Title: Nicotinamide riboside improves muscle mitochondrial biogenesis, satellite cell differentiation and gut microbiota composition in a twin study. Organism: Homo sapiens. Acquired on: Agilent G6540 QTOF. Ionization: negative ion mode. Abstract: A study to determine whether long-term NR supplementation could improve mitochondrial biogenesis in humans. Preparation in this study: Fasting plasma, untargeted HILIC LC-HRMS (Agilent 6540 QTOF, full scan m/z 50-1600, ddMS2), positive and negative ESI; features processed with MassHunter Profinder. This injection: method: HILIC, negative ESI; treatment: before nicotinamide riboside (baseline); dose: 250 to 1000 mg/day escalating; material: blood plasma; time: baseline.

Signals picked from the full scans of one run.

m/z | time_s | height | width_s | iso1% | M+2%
444.992 | 220 | 1.1e3 | 20 | - | -
533.000 | 220 | 1.0e3 | 28 | - | -
520.994 | 220 | 9.5e2 | 29 | - | -
492.993 | 220 | 9.3e2 | 15 | - | -
226.995 | 220 | 8.8e2 | 7 | - | -
612.999 | 220 | 8.6e2 | 23 | - | -
428.996 | 220 | 8.6e2 | 15 | - | -
334.997 | 220 | 8.2e2 | 4 | - | -
228.991 | 220 | 8.1e2 | 10 | - | -
542.997 | 220 | 8.1e2 | 13 | - | -
759.004 | 220 | 7.7e2 | 29 | - | -
518.999 | 221 | 1.2e3 | 8 | - | -
341.002 | 221 | 1.0e3 | 15 | - | -
342.995 | 221 | 1.0e3 | 8 | - | -
549.001 | 221 | 9.9e2 | 23 | - | -
512.999 | 221 | 9.7e2 | 14 | - | -
540.999 | 221 | 9.4e2 | 18 | - | -
599.000 | 221 | 9.0e2 | 31 | - | -
775.006 | 221 | 8.9e2 | 6 | - | -
659.002 | 221 | 8.3e2 | 32 | - | -
500.997 | 222 | 1.1e3 | 26 | - | -
462.994 | 222 | 8.4e2 | 32 | - | -
609.002 | 222 | 8.3e2 | 8 | - | -
733.005 | 222 | 8.1e2 | 26 | - | -
589.000 | 222 | 7.9e2 | 14 | - | -
406.990 | 222 | 7.8e2 | 8 | - | -
282.999 | 222 | 7.7e2 | 7 | - | -
484.996 | 222 | 1.0e3 | 20 | - | -
442.993 | 222 | 9.4e2 | 10 | - | -
667.008 | 222 | 9.0e2 | 9 | - | -
388.989 | 222 | 8.5e2 | 7 | - | -
651.000 | 222 | 8.4e2 | 13 | - | -
424.992 | 222 | 8.1e2 | 7 | - | -
711.005 | 222 | 8.0e2 | 16 | - | -
707.008 | 222 | 7.9e2 | 21 | - | -
497.002 | 222 | 7.8e2 | 13 | - | -
431.001 | 223 | 1.2e3 | 4 | - | -
296.997 | 223 | 1.1e3 | 12 | - | -
581.007 | 223 | 1.0e3 | 5 | - | -
579.003 | 223 | 8.6e2 | 6 | - | -
861.006 | 223 | 8.1e2 | 31 | - | -
531.002 | 223 | 1.0e3 | 10 | - | -
553.001 | 223 | 1.0e3 | 4 | - | -
562.995 | 223 | 9.8e2 | 17 | - | -
470.990 | 223 | 9.6e2 | 9 | - | -
336.993 | 224 | 1.1e3 | 32 | - | -
537.001 | 224 | 9.1e2 | 4 | - | -
130.993 | 224 | 9.0e2 | 54 | - | -
741.006 | 224 | 8.2e2 | 42 | - | -
357.054 | 224 | 7.8e2 | 2 | - | -
344.984 | 225 | 1.1e3 | 4 | - | -
300.991 | 225 | 9.8e2 | 4 | - | -
346.994 | 225 | 9.6e2 | 31 | - | -
456.990 | 225 | 9.5e2 | 11 | - | -
366.991 | 225 | 8.6e2 | 10 | - | -
506.995 | 226 | 1.1e3 | 12 | - | -
400.998 | 226 | 1.1e3 | 4 | - | -
508.998 | 226 | 1.1e3 | 54 | - | -
795.001 | 226 | 9.2e2 | 20 | - | -
256.987 | 226 | 8.6e2 | 10 | - | -
570.997 | 226 | 8.6e2 | 15 | - | -
307.000 | 226 | 8.4e2 | 7 | - | -
529.000 | 226 | 8.1e2 | 10 | - | -
783.001 | 226 | 8.0e2 | 68 | - | -
801.006 | 226 | 7.8e2 | 27 | - | -
418.990 | 226 | 1.0e3 | 21 | - | -
312.993 | 226 | 8.3e2 | 24 | - | -
410.989 | 226 | 8.1e2 | 5 | - | -
903.008 | 226 | 7.6e2 | 39 | - | -
332.998 | 227 | 1.1e3 | 8 | - | -
773.005 | 227 | 9.9e2 | 12 | - | -
526.999 | 227 | 8.8e2 | 5 | - | -
460.994 | 227 | 8.6e2 | 43 | - | -
418.995 | 228 | 1.1e3 | 46 | - | -
370.996 | 228 | 1.1e3 | 13 | - | -
611.000 | 228 | 1.1e3 | 31 | - | -
565.001 | 228 | 9.1e2 | 6 | - | -
670.993 | 228 | 7.9e2 | 9 | - | -
274.994 | 228 | 7.9e2 | 8 | - | -
689.001 | 228 | 7.9e2 | 15 | - | -
644.994 | 228 | 7.7e2 | 10 | - | -
396.994 | 228 | 1.1e3 | 35 | - | -
420.995 | 228 | 9.0e2 | 8 | - | -
751.004 | 228 | 8.8e2 | 73 | - | -
380.993 | 228 | 8.6e2 | 29 | - | -
683.000 | 228 | 8.1e2 | 4 | - | -
417.000 | 229 | 1.2e3 | 8 | - | -
259.000 | 229 | 1.0e3 | 28 | - | -
284.996 | 229 | 9.3e2 | 29 | - | -
679.005 | 229 | 9.2e2 | 21 | - | -
739.003 | 229 | 7.9e2 | 7 | - | -
426.990 | 229 | 1.1e3 | 17 | - | -
324.994 | 229 | 1.1e3 | 33 | - | -
697.000 | 229 | 1.1e3 | 28 | - | -
616.999 | 229 | 1.1e3 | 17 | - | -
286.993 | 229 | 9.5e2 | 7 | - | -
620.991 | 229 | 9.1e2 | 5 | - | -
554.999 | 229 | 9.0e2 | 4 | - | -
590.993 | 229 | 8.8e2 | 6 | - | -
652.999 | 230 | 1.0e3 | 37 | - | -
546.995 | 230 | 9.3e2 | 7 | - | -
365.000 | 230 | 9.1e2 | 4 | - | -
494.988 | 231 | 1.1e3 | 5 | - | -
300.994 | 231 | 9.3e2 | 12 | - | -
228.991 | 231 | 8.9e2 | 11 | - | -
394.984 | 231 | 8.6e2 | 2 | - | -
673.001 | 231 | 8.4e2 | 12 | - | -
484.992 | 231 | 1.0e3 | 6 | - | -
649.004 | 231 | 9.7e2 | 6 | - | -
623.002 | 231 | 9.6e2 | 21 | - | -
592.997 | 231 | 9.3e2 | 14 | - | -
518.993 | 231 | 8.9e2 | 6 | - | -
825.004 | 231 | 8.5e2 | 38 | - | -
266.990 | 231 | 8.4e2 | 27 | - | -
552.999 | 231 | 8.1e2 | 5 | - | -
1033.992 | 231 | 7.8e2 | 45 | - | -
402.994 | 232 | 1.1e3 | 17 | - | -
324.991 | 232 | 1.1e3 | 15 | - | -
470.995 | 232 | 1.1e3 | 46 | - | -
436.996 | 232 | 1.0e3 | 21 | - | -
430.993 | 232 | 8.9e2 | 4 | - | -
422.994 | 232 | 8.9e2 | 6 | - | -
744.999 | 232 | 8.3e2 | 6 | - | -
556.989 | 232 | 7.8e2 | 9 | - | -
466.993 | 233 | 1.0e3 | 7 | - | -
298.994 | 233 | 8.7e2 | 12 | - | -
180.989 | 233 | 8.2e2 | 53 | - | -
526.996 | 233 | 9.7e2 | 40 | - | -
597.002 | 233 | 9.1e2 | 13 | - | -
638.992 | 233 | 8.6e2 | 9 | - | -
360.992 | 233 | 8.1e2 | 10 | - | -
442.994 | 233 | 7.8e2 | 12 | - | -
306.995 | 233 | 7.7e2 | 5 | - | -
454.996 | 234 | 1.2e3 | 29 | - | -
500.998 | 234 | 1.2e3 | 14 | - | -
584.991 | 234 | 1.1e3 | 8 | - | -
492.998 | 234 | 9.5e2 | 25 | - | -
288.994 | 234 | 9.1e2 | 32 | - | -
378.995 | 234 | 8.6e2 | 7 | - | -
554.990 | 234 | 8.5e2 | 4 | - | -
610.992 | 234 | 7.8e2 | 7 | - | -
464.999 | 234 | 1.2e3 | 29 | - | -
186.103 | 234 | 1.1e3 | 4 | - | -
424.994 | 234 | 1.1e3 | 31 | - | -
400.990 | 234 | 9.5e2 | 7 | - | -
604.996 | 234 | 9.1e2 | 10 | - | -
779.002 | 234 | 8.2e2 | 24 | - | -
769.003 | 234 | 8.0e2 | 28 | - | -
542.995 | 234 | 7.9e2 | 3 | - | -
642.996 | 234 | 7.9e2 | 13 | - | -
550.993 | 235 | 1.1e3 | 13 | - | -
637.002 | 235 | 1.1e3 | 40 | - | -
368.989 | 235 | 1.0e3 | 9 | - | -
631.000 | 235 | 9.9e2 | 17 | - | -
875.012 | 235 | 8.7e2 | 21 | - | -
608.994 | 235 | 8.7e2 | 26 | - | -
893.000 | 235 | 7.9e2 | 11 | - | -
520.993 | 235 | 7.9e2 | 4 | - | -
449.004 | 236 | 1.1e3 | 6 | - | -
113.989 | 236 | 7.7e2 | 24 | - | -
833.009 | 236 | 9.1e2 | 21 | - | -
338.996 | 236 | 8.1e2 | 5 | - | -
428.997 | 236 | 8.1e2 | 12 | - | -
360.996 | 236 | 7.9e2 | 7 | - | -
496.997 | 237 | 1.2e3 | 21 | - | -
394.984 | 237 | 1.1e3 | 6 | - | -
348.991 | 237 | 9.5e2 | 10 | - | -
615.000 | 237 | 8.9e2 | 20 | - | -
170.944 | 237 | 8.8e2 | 9 | - | -
648.993 | 237 | 8.0e2 | 7 | - | -
815.002 | 237 | 7.8e2 | 17 | - | -
540.993 | 237 | 1.1e3 | 40 | - | -
342.992 | 237 | 9.5e2 | 12 | - | -
684.996 | 237 | 7.8e2 | 5 | - | -
524.995 | 238 | 1.1e3 | 42 | - | -
704.995 | 238 | 9.3e2 | 16 | - | -
787.004 | 238 | 8.4e2 | 59 | - | -
574.997 | 238 | 8.3e2 | 11 | - | -
831.004 | 238 | 8.1e2 | 15 | - | -
888.997 | 238 | 7.8e2 | 5 | - | -
801.003 | 238 | 7.7e2 | 33 | - | -
770.998 | 238 | 7.7e2 | 3 | - | -
580.994 | 239 | 9.7e2 | 17 | - | -
430.989 | 239 | 9.4e2 | 6 | - | -
516.992 | 239 | 8.9e2 | 11 | - | -
332.997 | 239 | 8.4e2 | 9 | - | -
446.993 | 239 | 9.6e2 | 23 | - | -
412.994 | 239 | 9.0e2 | 31 | - | -
578.996 | 239 | 9.0e2 | 23 | - | -
687.003 | 239 | 8.9e2 | 32 | - | -
478.991 | 240 | 9.8e2 | 20 | - | -
388.996 | 240 | 9.4e2 | 20 | - | -
502.996 | 240 | 1.2e3 | 35 | - | -
553.000 | 240 | 1.1e3 | 25 | - | -
414.995 | 240 | 1.0e3 | 13 | - | -
520.995 | 240 | 1.0e3 | 7 | - | -
584.999 | 240 | 1.0e3 | 39 | - | -
555.002 | 240 | 9.7e2 | 14 | - | -
448.998 | 240 | 9.2e2 | 32 | - | -
292.988 | 240 | 8.5e2 | 28 | - | -
714.999 | 240 | 8.4e2 | 33 | - | -
636.994 | 241 | 1.0e3 | 6 | - | -
392.989 | 241 | 9.8e2 | 32 | - | -
494.991 | 241 | 9.5e2 | 15 | - | -
430.997 | 241 | 9.3e2 | 9 | - | -
487.000 | 241 | 8.9e2 | 40 | - | -
354.990 | 241 | 8.5e2 | 13 | - | -
280.988 | 241 | 8.4e2 | 7 | - | -
911.012 | 241 | 7.7e2 | 12 | - | -
338.995 | 242 | 1.1e3 | 15 | - | -
797.013 | 242 | 8.0e2 | 5 | - | -
298.993 | 242 | 8.0e2 | 4 | - | -
598.998 | 242 | 7.8e2 | 6 | - | -
562.998 | 242 | 1.2e3 | 13 | - | -
490.992 | 242 | 1.1e3 | 10 | - | -
532.994 | 242 | 9.9e2 | 23 | - | -
314.988 | 242 | 9.1e2 | 4 | - | -
572.995 | 242 | 8.6e2 | 2 | - | -
725.009 | 242 | 8.0e2 | 4 | - | -
785.010 | 242 | 7.8e2 | 3 | - | -
450.990 | 243 | 1.2e3 | 12 | - | -
306.999 | 243 | 1.1e3 | 19 | - | -
505.000 | 243 | 1.0e3 | 11 | - | -
538.996 | 243 | 9.9e2 | 62 | - | -
318.988 | 243 | 9.7e2 | 5 | - | -
644.999 | 243 | 9.6e2 | 20 | - | -
420.999 | 243 | 9.5e2 | 9 | - | -
733.002 | 243 | 9.3e2 | 33 | - | -
226.994 | 243 | 9.2e2 | 20 | - | -
621.001 | 243 | 9.0e2 | 21 | - | -
851.002 | 243 | 9.0e2 | 27 | - | -
320.997 | 243 | 8.9e2 | 32 | - | -
384.988 | 243 | 8.7e2 | 5 | - | -
841.010 | 243 | 8.6e2 | 10 | - | -
763.009 | 243 | 8.4e2 | 12 | - | -
683.003 | 243 | 8.4e2 | 15 | - | -
749.004 | 243 | 8.2e2 | 32 | - | -
629.002 | 243 | 8.2e2 | 32 | - | -
675.005 | 243 | 8.0e2 | 8 | - | -
476.995 | 244 | 1.0e3 | 11 | - | -
697.008 | 244 | 1.0e3 | 10 | - | -
334.992 | 244 | 1.0e3 | 28 | - | -
164.071 | 244 | 1.0e3 | 2 | - | -
597.001 | 244 | 9.5e2 | 21 | - | -
410.994 | 244 | 9.5e2 | 8 | - | -
488.989 | 244 | 9.5e2 | 8 | - | -
667.000 | 244 | 9.3e2 | 29 | - | -
619.001 | 244 | 9.2e2 | 41 | - | -
558.995 | 244 | 9.2e2 | 53 | - | -
242.990 | 244 | 9.0e2 | 16 | - | -
332.994 | 244 | 9.0e2 | 9 | - | -
813.003 | 244 | 8.4e2 | 28 | - | -
466.991 | 244 | 1.1e3 | 6 | - | -
613.001 | 244 | 1.0e3 | 42 | - | -
729.005 | 244 | 9.9e2 | 20 | - | -
370.998 | 244 | 9.9e2 | 12 | - | -
657.000 | 244 | 9.0e2 | 61 | - | -
429.003 | 244 | 9.0e2 | 5 | - | -
444.996 | 244 | 9.0e2 | 10 | - | -
426.993 | 244 | 8.8e2 | 28 | - | -
364.988 | 244 | 8.8e2 | 4 | - | -
594.992 | 244 | 8.5e2 | 7 | - | -
316.992 | 244 | 8.4e2 | 5 | - | -
593.006 | 244 | 8.0e2 | 8 | - | -
604.998 | 244 | 8.0e2 | 6 | - | -
582.995 | 245 | 1.0e3 | 32 | - | -
517.001 | 245 | 9.5e2 | 10 | - | -
711.000 | 245 | 9.2e2 | 8 | - | -
775.003 | 245 | 8.7e2 | 29 | - | -
366.992 | 245 | 8.3e2 | 12 | - | -
684.999 | 245 | 8.2e2 | 26 | - | -
896.999 | 245 | 8.0e2 | 22 | - | -
455.002 | 245 | 1.1e3 | 10 | - | -
554.996 | 245 | 1.0e3 | 12 | - | -
569.002 | 245 | 9.0e2 | 4 | - | -
404.995 | 245 | 8.8e2 | 32 | - | -
762.999 | 245 | 8.3e2 | 38 | - | -
639.004 | 245 | 8.2e2 | 20 | - | -
838.999 | 245 | 8.1e2 | 21 | - | -
767.005 | 245 | 8.1e2 | 36 | - | -
809.007 | 245 | 7.8e2 | 18 | - | -
537.000 | 246 | 1.0e3 | 19 | - | -
506.991 | 246 | 9.3e2 | 13 | - | -
673.003 | 246 | 8.0e2 | 10 | - | -
641.001 | 247 | 9.9e2 | 32 | - | -
725.001 | 247 | 9.2e2 | 57 | - | -
638.994 | 247 | 9.2e2 | 9 | - | -
759.008 | 247 | 9.1e2 | 14 | - | -
573.000 | 247 | 9.1e2 | 9 | - | -
473.003 | 247 | 8.7e2 | 4 | - | -
436.993 | 247 | 8.5e2 | 9 | - | -
739.001 | 247 | 8.1e2 | 33 | - | -
825.013 | 247 | 7.8e2 | 9 | - | -
598.999 | 247 | 1.1e3 | 23 | - | -
635.004 | 247 | 9.6e2 | 9 | - | -
528.996 | 247 | 9.1e2 | 23 | - | -
388.992 | 247 | 9.0e2 | 6 | - | -
658.998 | 247 | 8.7e2 | 7 | - | -
825.002 | 247 | 8.6e2 | 13 | - | -
689.003 | 247 | 8.3e2 | 9 | - | -
773.009 | 247 | 8.2e2 | 12 | - | -
296.999 | 247 | 8.1e2 | 6 | - | -
512.998 | 248 | 1.1e3 | 36 | - | -
432.995 | 248 | 1.0e3 | 18 | - | -
747.004 | 248 | 9.6e2 | 27 | - | -
471.007 | 248 | 9.5e2 | 6 | - | -
731.004 | 248 | 9.0e2 | 13 | - | -
560.997 | 248 | 9.0e2 | 21 | - | -
939.009 | 248 | 8.5e2 | 23 | - | -
274.993 | 248 | 8.1e2 | 17 | - | -
664.999 | 248 | 1.1e3 | 23 | - | -
632.999 | 248 | 1.0e3 | 41 | - | -
476.995 | 248 | 1.0e3 | 8 | - | -
577.001 | 248 | 9.1e2 | 39 | - | -
663.002 | 248 | 8.9e2 | 45 | - | -
676.999 | 248 | 8.7e2 | 48 | - | -
589.000 | 248 | 8.4e2 | 18 | - | -
386.994 | 249 | 1.1e3 | 4 | - | -
420.995 | 249 | 1.0e3 | 20 | - | -
428.996 | 249 | 9.6e2 | 9 | - | -
515.000 | 249 | 9.5e2 | 18 | - | -
777.002 | 249 | 8.6e2 | 12 | - | -
999.011 | 249 | 8.4e2 | 12 | - | -
398.999 | 249 | 8.3e2 | 7 | - | -
653.000 | 249 | 8.3e2 | 29 | - | -
413.001 | 249 | 8.2e2 | 6 | - | -
312.991 | 249 | 7.8e2 | 30 | - | -
390.999 | 250 | 1.1e3 | 10 | - | -
466.999 | 250 | 1.1e3 | 53 | - | -
533.003 | 250 | 1.0e3 | 8 | - | -
744.996 | 250 | 9.4e2 | 14 | - | -
651.005 | 250 | 9.1e2 | 10 | - | -
769.013 | 250 | 9.0e2 | 4 | - | -
529.002 | 250 | 8.7e2 | 6 | - | -
795.000 | 250 | 8.7e2 | 15 | - | -
781.006 | 250 | 8.5e2 | 14 | - | -
614.999 | 250 | 8.3e2 | 20 | - | -
354.992 | 250 | 8.1e2 | 8 | - | -
691.003 | 250 | 8.0e2 | 17 | - | -
228.993 | 250 | 7.8e2 | 20 | - | -
703.006 | 250 | 7.7e2 | 9 | - | -
803.011 | 250 | 7.7e2 | 17 | - | -
384.995 | 250 | 1.1e3 | 10 | - | -
649.004 | 250 | 1.0e3 | 15 | - | -
551.000 | 250 | 1.0e3 | 43 | - | -
482.999 | 250 | 9.4e2 | 21 | - | -
685.006 | 250 | 9.2e2 | 15 | - | -
606.998 | 250 | 9.2e2 | 47 | - | -
889.012 | 250 | 9.1e2 | 10 | - | -
743.009 | 250 | 9.0e2 | 11 | - | -
765.010 | 250 | 9.0e2 | 12 | - | -
643.003 | 250 | 9.0e2 | 8 | - | -
626.994 | 250 | 8.6e2 | 5 | - | -
410.992 | 250 | 8.2e2 | 13 | - | -
396.994 | 251 | 1.1e3 | 39 | - | -
737.001 | 251 | 9.5e2 | 31 | - | -
723.001 | 251 | 9.3e2 | 32 | - | -
592.998 | 251 | 8.6e2 | 28 | - | -
863.004 | 251 | 7.9e2 | 12 | - | -
342.989 | 251 | 1.1e3 | 17 | - | -
709.003 | 251 | 1.0e3 | 51 | - | -
505.003 | 251 | 9.5e2 | 24 | - | -
506.998 | 251 | 9.2e2 | 13 | - | -
250.992 | 251 | 9.2e2 | 6 | - | -
763.006 | 251 | 9.1e2 | 27 | - | -
494.999 | 251 | 9.0e2 | 4 | - | -
675.009 | 251 | 8.1e2 | 7 | - | -
835.007 | 251 | 7.9e2 | 23 | - | -
683.007 | 251 | 7.8e2 | 4 | - | -
296.996 | 252 | 1.2e3 | 13 | - | -
302.991 | 252 | 1.1e3 | 13 | - | -
500.994 | 252 | 1.1e3 | 31 | - | -
226.995 | 252 | 9.8e2 | 17 | - | -
456.995 | 252 | 9.8e2 | 40 | - | -
318.992 | 252 | 9.3e2 | 7 | - | -
366.994 | 252 | 9.1e2 | 6 | - | -
697.001 | 252 | 9.0e2 | 15 | - | -
288.990 | 252 | 8.9e2 | 6 | - | -
717.004 | 252 | 8.7e2 | 48 | - | -
537.005 | 252 | 8.7e2 | 8 | - | -
520.996 | 252 | 8.5e2 | 5 | - | -
631.004 | 252 | 8.5e2 | 2 | - | -
730.997 | 252 | 7.8e2 | 13 | - | -
450.992 | 253 | 1.1e3 | 14 | - | -
438.993 | 253 | 1.0e3 | 30 | - | -
582.999 | 253 | 1.0e3 | 29 | - | -
542.999 | 253 | 1.0e3 | 13 | - | -
721.008 | 253 | 9.8e2 | 5 | - | -
534.996 | 253 | 9.6e2 | 32 | - | -
448.999 | 253 | 9.1e2 | 21 | - | -
236.981 | 253 | 8.8e2 | 7 | - | -
570.994 | 253 | 8.8e2 | 7 | - | -
481.005 | 253 | 8.7e2 | 7 | - | -
881.000 | 253 | 8.6e2 | 7 | - | -
414.991 | 253 | 8.5e2 | 4 | - | -
510.997 | 253 | 8.4e2 | 25 | - | -
362.996 | 253 | 8.1e2 | 12 | - | -
669.002 | 253 | 8.1e2 | 21 | - | -
322.991 | 253 | 7.8e2 | 7 | - | -
334.989 | 253 | 1.0e3 | 7 | - | -
